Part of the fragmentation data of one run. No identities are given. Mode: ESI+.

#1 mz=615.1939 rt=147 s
{280.980, 24; 299.943, 36; 301.072, 193; 302.066, 24; 314.997, 23; 319.085, 26; 319.196, 23; 335.173, 28; 337.103, 1000; 338.106, 231; 339.115, 87; 348.929, 24; 353.056, 23; 411.955, 24; 432.974, 25; 445.849, 31; 505.569, 29; 519.030, 30}

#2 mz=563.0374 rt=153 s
{156.010, 43; 271.032, 39; 293.013, 1000; 294.016, 117; 295.011, 100; 308.981, 29; 311.022, 76; 344.997, 43; 363.009, 52}

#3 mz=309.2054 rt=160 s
{182.058, 20; 209.919, 30; 210.053, 100; 210.093, 167; 211.092, 24; 220.920, 21; 236.069, 29; 238.056, 25; 238.086, 1000; 238.122, 33; 239.089, 141; 282.077, 181; 283.081, 30}

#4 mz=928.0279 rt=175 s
{285.022, 63; 287.020, 54; 307.002, 128; 308.005, 46; 309.001, 126; 322.969, 65; 340.976, 49; 358.994, 88; 376.997, 218; 378.001, 41; 378.998, 97; 485.964, 39; 606.988, 301; 607.986, 97; 608.982, 217; 609.983, 124; 624.995, 1000; 625.995, 170; 626.993, 406; 627.994, 125; 628.989, 101; 644.935, 42}

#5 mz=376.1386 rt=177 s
{149.064, 27; 170.092, 24; 197.077, 21; 198.090, 523; 199.094, 107; 214.085, 343; 215.089, 49; 226.086, 1000; 227.091, 70; 228.105, 63; 229.107, 20; 252.066, 29; 254.079, 216; 256.087, 20; 272.087, 37; 286.101, 32; 300.122, 90; 322.975, 21; 340.974, 36}

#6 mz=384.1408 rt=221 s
{95.064, 72; 117.096, 75; 133.100, 54; 171.032, 73; 174.982, 96; 206.883, 76; 217.995, 58; 240.939, 57; 241.001, 64; 256.886, 54; 275.114, 72; 292.999, 70; 308.122, 105; 313.126, 97; 313.208, 60; 323.098, 69; 324.121, 55; 339.226, 73; 352.109, 82; 354.134, 73; 366.126, 64; 384.140, 1000}

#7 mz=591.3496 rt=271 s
{117.069, 26; 191.084, 29; 233.132, 218; 234.135, 34; 278.189, 1000; 279.194, 203}

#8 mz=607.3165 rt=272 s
{192.089, 22; 233.129, 219; 234.136, 23; 278.189, 1000; 279.193, 290}

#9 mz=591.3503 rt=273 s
{105.071, 23; 191.087, 36; 233.131, 203; 234.135, 37; 278.190, 1000; 279.193, 192}

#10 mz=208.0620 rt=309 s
{98.987, 87; 121.030, 76; 141.055, 74; 166.127, 64; 181.086, 64; 183.099, 66; 184.111, 1000; 185.113, 196}

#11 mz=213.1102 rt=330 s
{97.995, 165; 110.981, 174; 116.994, 158; 126.926, 125; 131.073, 157; 131.974, 138; 137.987, 129; 149.012, 129; 171.097, 172; 176.030, 154; 183.093, 154; 184.111, 1000; 185.113, 226; 197.080, 179; 213.110, 199}

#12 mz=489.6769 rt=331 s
{268.096, 468; 269.100, 82; 276.090, 30; 286.107, 81; 294.100, 34; 298.074, 27; 305.080, 128; 314.085, 294; 316.085, 51; 319.096, 303; 320.098, 29; 328.101, 570; 329.103, 50; 333.111, 696; 334.106, 84; 342.117, 1000; 343.119, 95; 360.076, 28; 370.095, 41; 378.085, 39; 388.106, 101; 489.677, 84}

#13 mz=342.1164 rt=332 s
{184.111, 79; 212.106, 140; 213.112, 26; 240.069, 40; 258.080, 47; 268.096, 1000; 269.099, 160; 276.090, 82; 280.063, 58; 286.107, 215; 287.110, 33; 294.101, 107; 298.074, 97; 305.081, 53; 314.085, 87; 316.085, 126; 319.095, 65; 328.101, 82; 333.112, 51; 334.096, 246; 335.099, 41; 342.116, 47}

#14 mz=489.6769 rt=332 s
{268.096, 550; 269.099, 88; 276.090, 29; 286.107, 94; 294.100, 37; 305.080, 152; 314.085, 334; 315.090, 28; 316.085, 51; 319.096, 347; 320.098, 29; 328.100, 615; 329.104, 56; 333.111, 742; 334.103, 100; 342.116, 1000; 343.119, 102; 360.076, 31; 370.096, 46; 378.084, 46; 388.106, 126; 489.677, 86}

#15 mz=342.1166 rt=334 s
{184.111, 92; 212.106, 145; 240.069, 36; 242.117, 34; 258.081, 63; 268.096, 1000; 269.100, 185; 276.090, 106; 280.064, 57; 286.107, 241; 287.111, 38; 294.101, 147; 298.073, 107; 305.080, 74; 314.085, 97; 316.085, 168; 319.096, 69; 328.100, 83; 333.112, 49; 334.095, 309; 335.101, 61; 342.116, 56}

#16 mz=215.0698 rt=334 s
{84.961, 43; 139.029, 31; 140.997, 30; 149.962, 33; 153.093, 32; 157.013, 29; 162.089, 172; 167.089, 35; 170.097, 34; 171.112, 29; 181.091, 36; 182.145, 29; 183.101, 35; 184.112, 1000; 185.112, 105; 186.110, 34; 188.106, 36; 190.122, 42; 196.114, 36; 197.111, 33; 212.107, 867; 213.112, 143}

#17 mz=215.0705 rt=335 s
{98.977, 173; 128.983, 125; 130.922, 130; 133.056, 206; 144.077, 108; 160.050, 104; 162.092, 313; 166.916, 130; 170.951, 138; 172.114, 122; 182.093, 182; 184.113, 1000; 185.114, 234; 188.109, 153; 189.142, 133; 196.111, 130; 212.107, 458; 213.145, 155}

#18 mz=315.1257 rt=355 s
{105.035, 560; 106.038, 50; 130.888, 50; 133.026, 59; 140.073, 74; 149.060, 1000; 150.062, 111; 179.106, 52; 184.113, 102; 191.962, 60; 194.854, 50; 195.052, 43; 204.898, 47; 210.913, 44; 212.105, 52; 212.972, 43; 258.951, 68; 268.094, 472; 269.098, 63; 286.105, 83; 313.210, 60; 313.260, 46}

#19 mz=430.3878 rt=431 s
{97.102, 98; 156.077, 49; 159.116, 42; 168.982, 45; 181.036, 58; 189.119, 57; 207.962, 45; 264.122, 50; 279.024, 47; 284.868, 43; 297.793, 49; 299.083, 49; 311.294, 1000; 312.297, 371; 319.126, 42; 324.327, 133; 325.326, 59; 327.157, 48; 349.831, 49; 351.784, 42; 371.190, 49; 430.382, 60}

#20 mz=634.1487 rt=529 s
{223.059, 67; 225.059, 78; 227.037, 67; 228.040, 104; 236.876, 63; 269.000, 124; 284.812, 111; 287.007, 71; 300.061, 113; 301.076, 66; 315.880, 71; 355.066, 89; 357.066, 95; 358.071, 165; 359.072, 142; 361.027, 104; 367.182, 74; 391.814, 70; 560.740, 75; 634.148, 1000}

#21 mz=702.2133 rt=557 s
{167.056, 276; 223.063, 550; 224.066, 130; 225.042, 246; 281.051, 166; 285.010, 284; 286.006, 109; 297.081, 188; 299.063, 633; 300.063, 276; 303.019, 183; 341.021, 190; 343.008, 104; 355.069, 1000; 356.068, 371; 357.065, 326; 359.029, 575; 360.027, 189; 361.026, 224; 371.100, 175; 373.082, 141; 429.087, 187}

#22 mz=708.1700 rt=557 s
{136.036, 56; 167.056, 73; 184.081, 82; 225.045, 58; 226.051, 66; 227.031, 56; 230.872, 57; 275.953, 47; 282.048, 50; 287.007, 105; 288.005, 90; 301.062, 86; 305.892, 49; 343.008, 73; 356.074, 76; 357.066, 205; 358.065, 75; 360.021, 48; 373.107, 75; 374.111, 68; 592.010, 57; 708.173, 1000}

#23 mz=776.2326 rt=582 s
{167.055, 137; 223.065, 301; 225.045, 106; 281.051, 153; 285.010, 215; 286.010, 89; 297.081, 97; 299.061, 503; 303.021, 101; 355.068, 1000; 356.069, 356; 357.071, 138; 359.029, 489; 360.025, 144; 361.027, 82; 371.100, 253; 372.108, 85; 373.098, 110; 415.034, 79; 429.087, 196; 430.082, 86; 431.079, 89}

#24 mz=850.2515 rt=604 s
{167.057, 113; 223.065, 225; 224.061, 93; 225.044, 144; 239.095, 99; 266.998, 80; 281.052, 115; 285.006, 180; 297.080, 79; 299.064, 422; 300.063, 120; 341.015, 127; 355.068, 1000; 356.073, 363; 357.071, 156; 359.028, 526; 361.025, 65; 371.100, 359; 372.099, 98; 373.079, 168; 429.089, 207; 430.088, 120}

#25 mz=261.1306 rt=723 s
{119.085, 50; 123.040, 39; 133.045, 58; 136.083, 75; 138.099, 40; 147.074, 49; 148.101, 37; 174.135, 45; 179.111, 57; 189.089, 79; 190.092, 39; 191.082, 57; 191.174, 50; 193.117, 52; 203.135, 95; 204.102, 101; 206.114, 46; 214.132, 40; 228.904, 57; 242.133, 38; 245.153, 51; 261.130, 1000}

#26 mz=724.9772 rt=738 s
{582.017, 141; 599.945, 23; 602.024, 55; 617.914, 22; 637.958, 42; 681.961, 61; 682.954, 36; 683.956, 177; 684.954, 24; 685.952, 59; 701.961, 1000; 702.055, 27; 702.966, 150; 703.958, 377; 704.973, 54; 711.958, 110; 713.948, 31; 713.992, 25; 724.974, 66}

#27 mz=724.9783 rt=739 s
{214.920, 22; 540.991, 25; 575.918, 21; 582.017, 85; 582.252, 22; 599.940, 39; 602.026, 54; 663.951, 27; 681.959, 143; 683.947, 158; 684.959, 42; 685.947, 81; 701.961, 1000; 702.963, 103; 703.961, 365; 704.962, 63; 711.956, 142; 712.948, 27; 713.951, 98; 724.972, 38}

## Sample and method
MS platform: impact
Study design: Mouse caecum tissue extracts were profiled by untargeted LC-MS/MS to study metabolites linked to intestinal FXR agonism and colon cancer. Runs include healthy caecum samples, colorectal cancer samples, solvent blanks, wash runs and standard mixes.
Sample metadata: method: C18 RP-UHPLC, Bruker Maxis Impact, positive ESI; material: standard mix (sulfamethazine, sulfadimethoxine); run type: standard
Dataset: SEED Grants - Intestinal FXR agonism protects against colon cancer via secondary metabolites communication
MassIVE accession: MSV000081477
